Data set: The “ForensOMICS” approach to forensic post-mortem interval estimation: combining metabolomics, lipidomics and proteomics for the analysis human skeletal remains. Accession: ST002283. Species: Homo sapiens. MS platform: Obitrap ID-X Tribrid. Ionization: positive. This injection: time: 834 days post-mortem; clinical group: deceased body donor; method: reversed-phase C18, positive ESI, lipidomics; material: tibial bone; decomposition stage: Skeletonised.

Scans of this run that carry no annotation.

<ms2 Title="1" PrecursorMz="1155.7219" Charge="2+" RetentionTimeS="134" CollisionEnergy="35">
<mz_array>173.457 173.467 731.435 975.556 622.872 949.595 732.435 976.559 913.562 1456.169 862.480 1245.726 1690.143 165.766 1354.851 630.900 267.223 619.352</mz_array>
<intensity_array>100 54 41 38 36 31 29 28 26 26 26 25 25 25 25 24 23 22</intensity_array>
</ms2>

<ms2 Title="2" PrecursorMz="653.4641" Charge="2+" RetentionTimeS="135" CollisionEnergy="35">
<mz_array>173.459 635.479 259.169 133.086 147.354 147.364 147.344 377.319 267.676 460.718 177.112 199.676 445.113 192.812 147.372 201.500 188.190 184.845</mz_array>
<intensity_array>100 50 48 39 32 31 24 22 18 17 17 16 16 16 15 15 15 14</intensity_array>
</ms2>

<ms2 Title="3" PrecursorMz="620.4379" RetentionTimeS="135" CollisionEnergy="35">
<mz_array>620.441 89.060 133.086 603.410 277.216 523.422 598.009 147.081 602.353 404.284 87.044 596.369 450.474 82.105 229.291 584.373 165.091 178.851</mz_array>
<intensity_array>100 53 48 38 35 29 19 19 18 18 18 17 17 17 16 16 16 16</intensity_array>
</ms2>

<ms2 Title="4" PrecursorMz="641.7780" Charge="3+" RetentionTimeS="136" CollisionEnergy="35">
<mz_array>173.462 177.112 221.139 1244.157 1475.737 309.190 398.506 941.639 280.556 241.215 696.961 356.197 227.199 389.576 334.775 203.839 412.582 255.702</mz_array>
<intensity_array>100 29 18 12 11 10 10 10 9 9 9 8 8 8 8 8 7 7</intensity_array>
</ms2>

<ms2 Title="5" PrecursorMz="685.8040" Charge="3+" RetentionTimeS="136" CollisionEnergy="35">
<mz_array>173.459 336.290 1920.257 935.500 177.112 221.139 1899.276 480.721 1328.367 666.399 363.065 468.763 663.745 172.174 368.549 166.507 157.717</mz_array>
<intensity_array>100 32 31 23 22 20 18 18 17 17 16 16 16 15 15 14 13</intensity_array>
</ms2>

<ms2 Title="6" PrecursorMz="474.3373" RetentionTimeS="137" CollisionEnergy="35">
<mz_array>474.331 399.270 159.117 87.044 91.054 397.239 133.101 145.101 232.928 234.935 95.086</mz_array>
<intensity_array>100 24 21 20 19 19 18 17 17 16 14</intensity_array>
</ms2>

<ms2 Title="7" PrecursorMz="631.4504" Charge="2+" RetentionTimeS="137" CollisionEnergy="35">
<mz_array>173.460 133.086 485.270 382.955 652.016 564.050 280.733 221.847 291.116 233.757 457.495 398.023 204.526 325.543 241.677 177.443 147.612 119.946</mz_array>
<intensity_array>100 12 11 10 10 10 10 10 9 9 9 9 9 8 8 7 7 6</intensity_array>
</ms2>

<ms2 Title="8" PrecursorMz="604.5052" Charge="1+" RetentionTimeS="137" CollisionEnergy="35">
<mz_array>604.505 586.492 89.060 587.415 133.085 93.941 219.790 235.930 85.892 89.882</mz_array>
<intensity_array>100 2 1 1 1 1 1 1 1 1</intensity_array>
</ms2>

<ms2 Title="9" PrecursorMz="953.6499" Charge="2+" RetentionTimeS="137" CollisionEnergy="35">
<mz_array>173.456 173.466 177.112 326.379 419.791 221.138 852.982 285.484 982.233 437.430 947.964 327.381 1313.321 479.705 508.893 407.964 329.289 223.668</mz_array>
<intensity_array>100 99 29 17 16 15 14 14 14 13 13 13 13 12 11 11 11 10</intensity_array>
</ms2>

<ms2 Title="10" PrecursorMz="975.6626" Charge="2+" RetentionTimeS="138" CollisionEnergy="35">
<mz_array>173.465 975.665 173.456 177.112 701.401 441.661 1640.277 899.242 397.697 736.764 464.347 423.356 523.445 209.331 389.787 154.093</mz_array>
<intensity_array>100 81 74 39 29 28 27 26 26 26 25 25 24 24 23 20</intensity_array>
</ms2>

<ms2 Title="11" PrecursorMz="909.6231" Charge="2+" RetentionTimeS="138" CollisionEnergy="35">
<mz_array>173.463 177.112 901.608 173.454 221.139 360.899 675.386 184.861 623.130 640.235 212.882 242.064 215.603 539.277 231.852 323.228 230.999 255.986</mz_array>
<intensity_array>100 30 17 17 13 13 13 13 13 12 11 11 11 11 11 11 10 10</intensity_array>
</ms2>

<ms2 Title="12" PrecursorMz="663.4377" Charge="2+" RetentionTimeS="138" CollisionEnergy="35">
<mz_array>495.268 336.291 891.518 551.330 990.585 834.496 607.391 173.457 439.206 147.359 308.296 173.466 666.406 383.142 417.749 835.502 492.381 129.102</mz_array>
<intensity_array>100 84 68 63 55 49 41 38 37 36 30 29 28 23 22 21 20 17</intensity_array>
</ms2>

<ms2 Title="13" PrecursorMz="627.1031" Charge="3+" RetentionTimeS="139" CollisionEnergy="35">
<mz_array>173.459 177.112 221.138 199.125 241.216 492.381 558.775 1156.285 415.255 243.653 313.309 611.433 308.294 1853.946 336.290 353.217 290.699 175.097</mz_array>
<intensity_array>100 60 24 18 15 15 13 13 13 12 11 11 11 11 10 10 10 9</intensity_array>
</ms2>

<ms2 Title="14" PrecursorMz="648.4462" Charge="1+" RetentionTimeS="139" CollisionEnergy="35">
<mz_array>133.086 83.085 111.080 586.382 227.201 352.215 143.107 301.939 134.144 331.828 160.085</mz_array>
<intensity_array>100 98 96 96 89 78 78 70 69 67 66</intensity_array>
</ms2>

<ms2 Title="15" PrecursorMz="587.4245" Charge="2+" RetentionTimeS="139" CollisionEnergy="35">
<mz_array>133.086 173.465 147.355 173.456 177.112 147.365 147.375 417.144 437.722 147.346 444.418 447.314 553.375 117.091 369.253 176.233 211.647 147.335</mz_array>
<intensity_array>100 82 71 69 55 46 32 24 24 24 24 23 23 22 21 20 20 19</intensity_array>
</ms2>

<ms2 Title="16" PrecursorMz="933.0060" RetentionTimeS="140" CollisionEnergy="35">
<mz_array>133.086 177.112 308.297 221.139 535.396 159.083 143.070</mz_array>
<intensity_array>100 88 59 57 56 44 43</intensity_array>
</ms2>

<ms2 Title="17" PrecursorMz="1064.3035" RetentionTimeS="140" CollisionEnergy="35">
<mz_array>760.089 324.035 603.007 560.022 275.139 507.256 760.007 695.806 367.450 282.993 173.013 152.908 127.053 114.933 113.921 113.940</mz_array>
<intensity_array>100 96 91 87 84 80 80 79 77 76 75 63 59 52 50 45</intensity_array>
</ms2>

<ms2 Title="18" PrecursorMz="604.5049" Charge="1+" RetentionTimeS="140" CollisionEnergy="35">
<mz_array>604.504 586.493 89.060 133.085 568.483 587.416 209.017 417.681 81.081 160.129 163.149 262.306 83.085 284.234 161.096 360.248 337.317</mz_array>
<intensity_array>100 2 1 1 1 1 1 1 1 1 1 1 1 1 1 1 1</intensity_array>
</ms2>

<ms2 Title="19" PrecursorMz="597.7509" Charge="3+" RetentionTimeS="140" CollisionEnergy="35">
<mz_array>173.463 177.112 241.216 581.429 221.139 291.330 1123.699 530.260 557.330 155.099 207.639 145.840 234.407</mz_array>
<intensity_array>100 31 17 11 10 8 8 8 7 7 7 7 6</intensity_array>
</ms2>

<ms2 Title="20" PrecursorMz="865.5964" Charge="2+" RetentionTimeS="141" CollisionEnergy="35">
<mz_array>173.465 173.456 177.112 221.138 858.083 309.191 867.100 313.310 1698.899 860.744 1319.394 199.125 382.275 933.541 1217.749 184.167 160.979 204.318</mz_array>
<intensity_array>100 74 38 32 30 18 16 15 14 14 13 13 13 13 12 12 10 10</intensity_array>
</ms2>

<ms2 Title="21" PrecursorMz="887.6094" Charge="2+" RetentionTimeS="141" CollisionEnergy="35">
<mz_array>173.459 177.112 147.362 147.352 221.139 173.468 1486.226 267.020 448.540 376.214 484.494 243.390 147.372 314.314 231.194 271.234 262.372 147.343</mz_array>
<intensity_array>100 59 36 30 27 21 17 17 16 15 15 15 14 14 14 13 13 13</intensity_array>
</ms2>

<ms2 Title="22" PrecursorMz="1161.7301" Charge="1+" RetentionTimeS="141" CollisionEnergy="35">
<mz_array>921.076 979.433 875.404 1038.552 401.736 682.222 234.041 290.083 486.343 298.291 172.984 153.081 128.982 181.185</mz_array>
<intensity_array>100 75 75 73 73 71 70 67 65 61 55 55 52 50</intensity_array>
</ms2>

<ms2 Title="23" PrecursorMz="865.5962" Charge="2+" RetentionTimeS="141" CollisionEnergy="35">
<mz_array>867.530 147.357 173.465 173.456 867.104 177.112 221.138 147.367 1572.781 1650.666 147.348 858.088 1095.703 206.526 224.575 147.377 198.685 466.508</mz_array>
<intensity_array>100 100 98 82 63 51 47 45 43 40 37 35 33 32 32 32 32 31</intensity_array>
</ms2>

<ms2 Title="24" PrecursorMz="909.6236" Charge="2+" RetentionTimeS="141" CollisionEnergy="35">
<mz_array>173.459 177.112 221.139 173.469 689.810 1762.389 739.059 1623.858 563.685 451.675 974.140 427.330 282.960 263.820 166.446 489.107 231.710 214.337</mz_array>
<intensity_array>100 19 16 14 10 10 10 9 9 9 9 9 8 8 8 7 7 7</intensity_array>
</ms2>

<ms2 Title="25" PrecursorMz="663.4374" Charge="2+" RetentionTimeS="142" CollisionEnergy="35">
<mz_array>173.461 495.267 607.391 891.514 834.494 336.289 551.328 439.204 383.141 308.295 990.582 417.752 435.357 666.406 127.087 598.203 673.918 625.534</mz_array>
<intensity_array>100 88 54 51 40 36 34 26 26 24 22 16 15 12 12 12 11 11</intensity_array>
</ms2>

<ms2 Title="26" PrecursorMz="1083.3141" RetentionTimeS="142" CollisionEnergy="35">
<mz_array>850.405 620.156 565.254 161.039 135.993 142.080 123.896 119.122</mz_array>
<intensity_array>100 86 76 59 56 55 52 48</intensity_array>
</ms2>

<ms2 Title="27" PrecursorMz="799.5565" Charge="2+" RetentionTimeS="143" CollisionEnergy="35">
<mz_array>133.086 173.457 177.112 173.466 221.138 799.554 353.217 791.042 199.126 722.284 1361.933 1316.921 251.665 498.129 357.337 627.378 1093.672 1317.930</mz_array>
<intensity_array>100 58 46 37 25 19 14 13 12 10 9 9 9 8 8 8 8 8</intensity_array>
</ms2>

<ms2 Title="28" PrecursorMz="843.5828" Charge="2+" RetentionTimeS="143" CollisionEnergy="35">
<mz_array>173.462 177.112 313.309 1595.599 468.206 221.138 959.662 578.390 435.571 236.697 348.668 161.472 166.235 178.369</mz_array>
<intensity_array>100 15 10 8 7 7 7 7 7 7 6 6 6 6</intensity_array>
</ms2>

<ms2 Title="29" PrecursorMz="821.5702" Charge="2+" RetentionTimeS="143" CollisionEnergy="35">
<mz_array>173.457 177.112 173.467 221.138 1137.710 313.311 1405.977 199.126 1517.080 336.292 309.190 344.584 372.393 291.146 207.190 457.874 202.834 158.013</mz_array>
<intensity_array>100 53 35 33 22 21 18 16 16 15 14 13 13 13 12 12 11 11</intensity_array>
</ms2>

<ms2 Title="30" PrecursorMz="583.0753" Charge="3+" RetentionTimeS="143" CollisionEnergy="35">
<mz_array>173.464 147.360 371.227 177.112 241.215 147.350 567.405 147.369 542.628 257.452 391.088 657.445 1088.453 161.313 279.784 221.138 241.035 646.491</mz_array>
<intensity_array>100 51 41 36 32 30 30 20 19 19 17 17 17 17 17 16 16 16</intensity_array>
</ms2>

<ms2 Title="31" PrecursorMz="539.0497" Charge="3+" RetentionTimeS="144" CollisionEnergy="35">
<mz_array>173.463 177.112 221.138 327.202 199.125 523.383 353.219 175.096 635.382 836.377 895.299 1333.995 696.427 265.164 178.115 207.686 206.972 321.179</mz_array>
<intensity_array>100 76 42 40 27 22 19 18 18 17 16 16 16 15 15 14 13 13</intensity_array>
</ms2>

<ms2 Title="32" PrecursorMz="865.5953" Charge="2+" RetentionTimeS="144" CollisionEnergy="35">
<mz_array>173.459 177.112 820.374 767.461 313.312 744.536 170.562 361.185 353.103 206.324 393.657 204.099 473.461 515.667 300.519 266.753 210.451 160.810</mz_array>
<intensity_array>100 23 15 10 10 9 8 8 8 7 7 7 7 7 7 6 6 6</intensity_array>
</ms2>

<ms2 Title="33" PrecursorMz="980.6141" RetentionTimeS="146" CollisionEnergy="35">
<mz_array>980.612 680.443 717.708 433.035 480.754 350.774 133.086</mz_array>
<intensity_array>100 14 8 7 7 6 5</intensity_array>
</ms2>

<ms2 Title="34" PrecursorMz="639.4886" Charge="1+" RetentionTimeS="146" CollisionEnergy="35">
<mz_array>339.221 321.210 639.487 357.232</mz_array>
<intensity_array>100 74 73 35</intensity_array>
</ms2>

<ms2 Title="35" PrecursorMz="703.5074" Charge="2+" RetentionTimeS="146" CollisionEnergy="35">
<mz_array>705.503 173.460 577.396 634.417 297.192 352.285 129.102 409.306 506.359 242.149 133.086 141.102 185.129 687.477 1367.670 478.366 465.612 464.348</mz_array>
<intensity_array>100 65 47 38 34 30 26 23 23 22 14 14 11 10 9 8 7 7</intensity_array>
</ms2>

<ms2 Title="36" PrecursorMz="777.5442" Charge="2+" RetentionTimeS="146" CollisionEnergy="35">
<mz_array>133.086 177.112 173.457 173.466 221.138 769.531 1317.925 313.310 769.030 357.336 199.125 175.096 353.217 1229.869 1092.673 1096.801 1119.691 134.089</mz_array>
<intensity_array>100 57 55 30 28 16 15 13 12 11 11 11 10 10 9 8 8 8</intensity_array>
</ms2>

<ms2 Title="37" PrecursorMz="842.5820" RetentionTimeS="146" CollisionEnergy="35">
<mz_array>436.520 656.488 764.266 587.120 293.796 121.949 104.104 104.141 102.931 93.070</mz_array>
<intensity_array>100 99 99 97 94 62 52 47 45 41</intensity_array>
</ms2>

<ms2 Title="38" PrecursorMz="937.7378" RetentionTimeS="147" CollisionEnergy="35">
<mz_array>637.471 355.216 337.205 378.232 373.227 339.221 397.262</mz_array>
<intensity_array>100 88 33 13 7 6 5</intensity_array>
</ms2>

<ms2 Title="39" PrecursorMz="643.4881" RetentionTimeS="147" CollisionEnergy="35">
<mz_array>343.222 345.238</mz_array>
<intensity_array>100 5</intensity_array>
</ms2>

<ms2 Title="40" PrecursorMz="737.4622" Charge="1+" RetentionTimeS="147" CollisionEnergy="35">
<mz_array>639.487 339.221 321.210 357.232 437.196</mz_array>
<intensity_array>100 96 75 38 22</intensity_array>
</ms2>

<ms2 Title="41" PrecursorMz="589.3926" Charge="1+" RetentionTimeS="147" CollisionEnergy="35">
<mz_array>589.391 531.388 279.279 354.318 239.143 387.279 350.887</mz_array>
<intensity_array>100 4 4 3 3 3 2</intensity_array>
</ms2>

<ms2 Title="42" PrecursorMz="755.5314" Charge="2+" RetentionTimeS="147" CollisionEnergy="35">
<mz_array>133.086 177.112 755.526 221.138 173.457 313.310 173.467 229.651 357.336 747.520 397.244 309.191 199.125 1140.813 1229.868 389.230 175.096 265.165</mz_array>
<intensity_array>100 46 38 30 26 19 14 14 13 12 12 12 10 10 10 10 10 10</intensity_array>
</ms2>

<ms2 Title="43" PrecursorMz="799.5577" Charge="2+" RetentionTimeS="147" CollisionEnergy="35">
<mz_array>133.086 177.112 221.138 499.268 313.310 173.465 791.546 147.360 1317.920 309.191 173.455 353.217 357.336 229.652 1004.625 791.044 1268.769 1048.644</mz_array>
<intensity_array>100 60 34 34 23 19 14 13 13 12 12 11 11 10 10 9 9 9</intensity_array>
</ms2>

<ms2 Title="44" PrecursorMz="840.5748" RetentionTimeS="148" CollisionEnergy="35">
<mz_array>227.201 262.024 505.105 226.064 401.456 272.280 160.009 163.124 107.008 95.923 101.857</mz_array>
<intensity_array>100 71 63 59 57 57 55 43 39 31 30</intensity_array>
</ms2>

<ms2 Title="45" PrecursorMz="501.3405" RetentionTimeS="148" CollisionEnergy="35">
<mz_array>501.340 319.136 443.335 79.954 192.020 261.114</mz_array>
<intensity_array>100 7 4 4 3 3</intensity_array>
</ms2>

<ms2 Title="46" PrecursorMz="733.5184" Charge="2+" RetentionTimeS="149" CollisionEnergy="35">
<mz_array>133.086 177.112 173.457 221.138 313.310 173.466 357.337 725.006 199.125 1184.841 1185.843 336.290 1229.872 1052.759 1096.796 1093.676 341.778 131.070</mz_array>
<intensity_array>100 48 29 29 20 19 15 12 11 9 9 9 8 8 8 8 8 8</intensity_array>
</ms2>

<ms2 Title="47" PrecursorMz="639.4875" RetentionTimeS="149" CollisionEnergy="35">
<mz_array>339.221 321.210 639.488 357.232</mz_array>
<intensity_array>100 76 76 36</intensity_array>
</ms2>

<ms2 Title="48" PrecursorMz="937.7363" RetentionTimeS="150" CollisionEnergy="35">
<mz_array>637.472 337.205 355.216 339.221 321.210</mz_array>
<intensity_array>100 74 63 7 5</intensity_array>
</ms2>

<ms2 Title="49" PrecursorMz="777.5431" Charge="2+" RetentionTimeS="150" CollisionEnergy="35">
<mz_array>133.086 173.463 177.112 221.138 769.536 929.160 430.727 1148.049 1235.993 351.010 240.739 342.566 243.745 397.900 224.931 134.954 144.286</mz_array>
<intensity_array>100 75 48 30 16 14 13 13 13 12 12 11 11 11 11 9 9</intensity_array>
</ms2>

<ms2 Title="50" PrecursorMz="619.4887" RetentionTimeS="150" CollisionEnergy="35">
<mz_array>321.240 619.482 543.489</mz_array>
<intensity_array>100 28 9</intensity_array>
</ms2>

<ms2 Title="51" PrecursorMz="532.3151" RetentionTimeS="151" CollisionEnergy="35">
<mz_array>515.360 133.086 89.059 121.065 277.216 165.091 403.234 532.318 123.146 186.775 135.061 98.031</mz_array>
<intensity_array>100 80 79 57 51 42 41 37 35 32 28 28</intensity_array>
</ms2>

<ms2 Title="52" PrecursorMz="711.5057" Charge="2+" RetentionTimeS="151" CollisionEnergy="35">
<mz_array>133.086 177.112 173.456 221.138 313.310 173.466 357.337 711.500 353.217 702.992 199.125 1141.820 397.243 1096.788 1140.819 309.191 703.491 283.176</mz_array>
<intensity_array>100 42 26 24 20 20 16 14 13 11 10 10 9 9 9 8 8 8</intensity_array>
</ms2>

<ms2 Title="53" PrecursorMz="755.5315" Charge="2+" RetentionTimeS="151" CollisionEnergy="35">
<mz_array>133.086 173.460 177.112 221.138 313.310 747.521 131.070 357.337 309.190 175.096 1273.894 207.638 1228.871 1097.797 353.217 243.151 1184.863 1048.640</mz_array>
<intensity_array>100 62 37 25 17 13 11 10 9 8 8 8 7 7 7 7 6 6</intensity_array>
</ms2>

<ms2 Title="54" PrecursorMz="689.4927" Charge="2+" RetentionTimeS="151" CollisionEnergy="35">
<mz_array>133.086 173.461 177.112 221.138 199.125 681.982 134.089 1141.820 357.337 626.425 265.165 313.310 353.218 829.520 1097.792 1185.847 131.070 917.569</mz_array>
<intensity_array>100 50 47 27 14 14 13 11 11 11 11 10 9 9 9 9 9 8</intensity_array>
</ms2>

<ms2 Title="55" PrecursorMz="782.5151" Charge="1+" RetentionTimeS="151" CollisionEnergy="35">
<mz_array>782.515 626.425 683.447 319.174 458.335 86.948 376.196 86.945 482.164 401.314 447.232 582.398 764.502 513.533 388.295 328.927 486.328 588.918</mz_array>
<intensity_array>100 12 6 3 3 2 1 1 1 1 1 1 1 1 1 1 1 1</intensity_array>
</ms2>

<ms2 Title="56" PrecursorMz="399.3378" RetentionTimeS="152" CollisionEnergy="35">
<mz_array>399.338 160.076 339.221 321.210 296.295 132.081 357.232 240.269 132.044 118.065 382.311</mz_array>
<intensity_array>100 42 18 15 12 9 6 4 4 2 2</intensity_array>
</ms2>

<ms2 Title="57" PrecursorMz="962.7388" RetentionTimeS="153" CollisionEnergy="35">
<mz_array>662.473 661.467 856.367 338.860 279.004 253.987 206.012 108.931</mz_array>
<intensity_array>100 62 38 36 35 34 29 21</intensity_array>
</ms2>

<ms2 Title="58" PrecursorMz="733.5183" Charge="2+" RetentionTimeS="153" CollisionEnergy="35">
<mz_array>133.086 173.464 177.112 173.455 221.138 313.311 199.125 131.070 309.191 548.290 786.466 466.623 474.558 351.417 244.653 500.012 286.875 265.167</mz_array>
<intensity_array>100 81 42 27 25 18 13 11 11 11 11 11 10 10 10 10 9 9</intensity_array>
</ms2>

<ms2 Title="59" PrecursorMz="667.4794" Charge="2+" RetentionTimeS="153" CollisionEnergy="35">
<mz_array>133.086 177.112 173.465 221.138 173.455 357.337 658.965 313.309 1053.762 667.479 283.174 916.570 199.125 872.542 353.218 964.710 659.471 1052.764</mz_array>
<intensity_array>100 52 34 24 19 16 16 12 11 11 11 10 10 9 9 9 8 8</intensity_array>
</ms2>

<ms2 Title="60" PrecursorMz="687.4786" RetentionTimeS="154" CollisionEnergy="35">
<mz_array>687.469 89.059 133.086 500.979 545.206 148.074 212.025 244.830 283.162 97.070 352.708 306.225 336.371</mz_array>
<intensity_array>100 41 20 15 14 14 14 14 13 13 13 13 12</intensity_array>
</ms2>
